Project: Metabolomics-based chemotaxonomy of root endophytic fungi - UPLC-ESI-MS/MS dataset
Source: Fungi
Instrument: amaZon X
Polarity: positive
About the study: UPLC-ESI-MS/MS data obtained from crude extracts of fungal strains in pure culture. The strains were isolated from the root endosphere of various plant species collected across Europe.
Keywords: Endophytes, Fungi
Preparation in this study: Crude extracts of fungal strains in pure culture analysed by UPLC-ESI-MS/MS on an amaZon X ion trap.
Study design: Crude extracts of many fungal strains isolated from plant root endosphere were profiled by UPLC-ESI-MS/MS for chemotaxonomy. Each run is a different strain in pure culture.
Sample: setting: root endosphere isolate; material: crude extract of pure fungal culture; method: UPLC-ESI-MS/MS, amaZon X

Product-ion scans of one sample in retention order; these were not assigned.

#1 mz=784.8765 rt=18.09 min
393.335 (61), 445.237 (68), 497.188 (56), 502.146 (63), 504.192 (77), 547.330 (51), 599.519 (68), 624.512 (95), 673.399 (60), 711.297 (71), 736.818 (81), 740.247 (58), 748.037 (52), 761.024 (62), 763.838 (74), 764.626 (84), 765.372 (86), 766.313 (100), 768.036 (52), 768.403 (58), 775.146 (54), 777.220 (52)

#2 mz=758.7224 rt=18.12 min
299.020 (46), 428.983 (60), 549.433 (66), 573.309 (41), 583.991 (41), 609.366 (49), 639.326 (44), 664.385 (54), 674.471 (60), 710.337 (47), 711.114 (47), 711.357 (70), 712.362 (83), 716.734 (43), 717.549 (45), 738.032 (42), 738.399 (60), 739.327 (64), 739.541 (67), 740.035 (50), 740.372 (55), 756.683 (100)

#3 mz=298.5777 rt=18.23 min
122.084 (25), 141.928 (22), 151.178 (46), 157.060 (23), 175.209 (34), 177.059 (30), 180.209 (22), 194.991 (23), 197.928 (42), 199.959 (20), 238.209 (19), 252.053 (20), 253.116 (60), 271.238 (28), 275.743 (60), 279.221 (100), 280.063 (69), 281.026 (41), 281.804 (34), 282.991 (33), 291.886 (72), 294.022 (22)

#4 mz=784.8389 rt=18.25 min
576.398 (75), 585.378 (90), 599.417 (65), 600.566 (99), 645.211 (66), 651.621 (59), 663.772 (58), 701.636 (58), 723.421 (67), 737.156 (56), 737.973 (73), 739.601 (74), 744.600 (60), 757.987 (69), 758.753 (64), 764.442 (91), 764.772 (69), 765.959 (83), 766.606 (100), 767.747 (63), 768.552 (86), 771.995 (69)

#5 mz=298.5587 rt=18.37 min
133.060 (31), 154.991 (42), 162.990 (24), 167.803 (31), 172.865 (29), 181.033 (57), 197.939 (42), 198.942 (36), 199.845 (58), 218.772 (26), 221.241 (49), 224.248 (22), 225.272 (37), 241.233 (55), 250.991 (30), 251.983 (87), 268.866 (28), 273.727 (49), 275.781 (24), 279.203 (100), 280.062 (77), 281.165 (36)

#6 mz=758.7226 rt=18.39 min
430.077 (63), 503.045 (93), 534.930 (80), 616.084 (63), 658.844 (66), 666.573 (77), 672.492 (59), 674.491 (67), 684.483 (79), 685.264 (61), 697.451 (79), 711.359 (59), 711.862 (86), 712.590 (88), 713.084 (60), 717.931 (64), 721.254 (63), 729.269 (62), 738.117 (75), 741.331 (62), 742.713 (79), 749.366 (100)

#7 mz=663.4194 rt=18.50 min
361.843 (4), 495.208 (16), 496.201 (6), 499.398 (4), 543.337 (100), 544.318 (34), 545.394 (4), 549.196 (5), 551.258 (52), 552.217 (22), 607.282 (62), 608.324 (15), 615.534 (8), 615.762 (5), 617.895 (6), 618.515 (5), 626.966 (6), 632.585 (4), 637.025 (6), 644.946 (5), 647.371 (11), 659.888 (6)

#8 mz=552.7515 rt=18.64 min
361.862 (100), 453.135 (17), 455.235 (21), 473.315 (31), 490.695 (10), 491.126 (22), 491.579 (23), 491.961 (15), 492.361 (13), 492.781 (11), 493.769 (14), 494.183 (13), 494.853 (18), 495.814 (11), 496.351 (11), 505.830 (13), 522.663 (13), 523.207 (25), 523.653 (24), 524.247 (15), 541.590 (11), 549.709 (12)

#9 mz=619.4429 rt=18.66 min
330.793 (4), 499.298 (100), 500.323 (27), 501.293 (6), 519.676 (4), 520.527 (5), 521.590 (7), 539.233 (20), 539.942 (5), 540.315 (5), 556.307 (7), 558.617 (4), 561.509 (4), 571.724 (5), 574.576 (11), 578.739 (7), 590.720 (4), 597.604 (6), 599.907 (6), 600.157 (4), 601.915 (5), 615.505 (4)

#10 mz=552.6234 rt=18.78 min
361.885 (100), 362.888 (9), 455.228 (23), 474.489 (12), 476.333 (10), 490.120 (11), 490.868 (11), 491.304 (14), 491.913 (15), 492.668 (27), 493.082 (23), 493.419 (16), 493.776 (20), 494.229 (14), 494.519 (9), 505.809 (9), 521.406 (13), 522.945 (12), 523.736 (19), 524.034 (11), 533.280 (12), 550.560 (9)

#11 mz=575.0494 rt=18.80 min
455.338 (100), 456.348 (13), 495.154 (12), 495.345 (24), 496.203 (14), 513.725 (42), 514.600 (42), 516.057 (15), 527.727 (70), 528.191 (13), 528.644 (25), 529.064 (15), 530.366 (12), 530.974 (16), 531.615 (12), 533.729 (13), 534.168 (14), 536.323 (11), 552.582 (14), 556.201 (19), 556.872 (11), 559.016 (14)

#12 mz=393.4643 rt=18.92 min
148.989 (15), 234.928 (13), 241.093 (14), 251.163 (29), 261.856 (16), 267.073 (20), 268.122 (100), 268.236 (19), 269.146 (72), 309.072 (15), 323.966 (14), 332.927 (13), 335.162 (21), 336.012 (17), 352.018 (15), 353.066 (15), 367.822 (17), 370.299 (20), 373.154 (19), 375.405 (17), 376.315 (36), 389.148 (19)

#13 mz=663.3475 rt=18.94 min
450.305 (6), 495.229 (25), 496.262 (17), 543.346 (21), 549.166 (6), 551.257 (70), 552.269 (17), 562.525 (6), 607.298 (100), 608.236 (18), 615.532 (10), 615.975 (7), 616.499 (11), 616.800 (6), 617.781 (6), 633.584 (7), 639.780 (8), 640.413 (6), 644.957 (7), 647.098 (7), 647.379 (10), 648.438 (9)

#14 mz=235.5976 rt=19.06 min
109.084 (21), 117.045 (15), 131.115 (28), 146.053 (17), 147.147 (36), 148.053 (12), 157.086 (21), 158.053 (27), 159.145 (71), 160.928 (24), 173.022 (21), 175.156 (19), 184.928 (14), 189.123 (55), 191.053 (19), 191.959 (14), 201.991 (28), 202.953 (20), 203.186 (18), 206.146 (17), 207.150 (19), 217.076 (100)

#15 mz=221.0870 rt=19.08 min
111.147 (48), 121.865 (10), 122.092 (12), 149.177 (12), 157.866 (40), 163.053 (36), 165.207 (20), 178.053 (39), 190.965 (40), 194.833 (9), 196.990 (8), 200.010 (100), 200.959 (16), 203.052 (9), 203.931 (17)

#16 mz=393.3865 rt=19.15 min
149.980 (8), 170.991 (7), 173.096 (6), 213.133 (9), 214.990 (7), 223.928 (9), 228.086 (10), 250.063 (7), 252.147 (6), 267.101 (43), 268.113 (100), 269.144 (31), 279.070 (6), 279.273 (7), 281.141 (8), 323.182 (7), 335.219 (29), 368.116 (15), 370.867 (6), 375.955 (7), 377.160 (10), 379.879 (10)

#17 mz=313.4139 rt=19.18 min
109.148 (100), 122.959 (38), 131.084 (28), 137.085 (70), 151.110 (65), 153.084 (27), 169.116 (55), 170.074 (46), 191.084 (37), 224.991 (50), 227.097 (39), 239.117 (98), 243.772 (49), 247.806 (42), 257.232 (95), 269.059 (39), 283.709 (32), 287.740 (31), 292.772 (46), 295.116 (45), 297.053 (71), 311.241 (30)

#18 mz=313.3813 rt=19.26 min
108.966 (85), 109.140 (41), 124.991 (40), 137.116 (23), 153.146 (19), 157.153 (69), 173.053 (79), 201.122 (62), 213.053 (20), 215.081 (49), 220.084 (77), 226.022 (37), 234.835 (86), 239.209 (57), 257.272 (19), 276.210 (16), 279.241 (47), 281.148 (59), 293.175 (38), 295.114 (100), 297.054 (84), 306.310 (17)

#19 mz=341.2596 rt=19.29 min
107.084 (56), 109.067 (69), 119.059 (36), 123.064 (68), 147.160 (38), 191.063 (61), 193.215 (68), 224.178 (41), 235.053 (50), 235.991 (61), 251.959 (45), 257.209 (42), 265.226 (71), 267.128 (100), 278.147 (39), 285.085 (65), 286.234 (42), 293.825 (72), 294.853 (52), 321.972 (57), 324.304 (43), 327.991 (37)
